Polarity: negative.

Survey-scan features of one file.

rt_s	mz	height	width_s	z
357	875.170	3.8e1	6	-
357	753.265	3.6e1	6	-
358	704.286	2.7e3	5	1
358	760.213	1.9e2	6	-
358	674.272	1.5e2	5	1
358	702.267	1.5e2	6	1
358	1409.589	9.3e1	4	-
359	1211.414	5.2e1	3	-
360	476.111	4.1e2	4	-
360	487.126	1.2e2	5	-
360	494.107	7.2e1	4	-
360	371.117	4.8e1	4	-
361	492.107	3.7e2	5	-
363	607.163	6.5e1	5	-
365	736.323	3.4e1	8	-
366	885.478	1.3e2	5	1
367	841.474	3.4e1	5	-
368	164.896	5.1e1	56	-
372	161.896	3.8e1	11	-
375	883.454	7.7e1	8	1
375	156.895	6.1e1	120	-
376	748.311	4.4e2	6	1
379	658.275	5.9e1	8	1
380	718.299	1.4e2	6	-
382	146.900	3.8e1	43	-
383	688.291	6.5e2	6	1
387	160.894	6.3e1	15	-
395	161.895	4.2e1	17	-
402	159.896	6.1e1	11	-
402	551.250	4.4e1	4	-
402	597.262	3.6e1	7	-
405	160.895	6.6e1	10	-
406	158.893	4.1e1	58	-
409	672.296	1.7e2	7	1
412	161.892	4.0e1	9	-
414	160.893	7.0e1	172	-
418	146.899	3.7e1	88	-
428	158.893	4.3e1	74	-
431	479.211	4.9e1	6	-
433	164.895	4.5e1	10	-
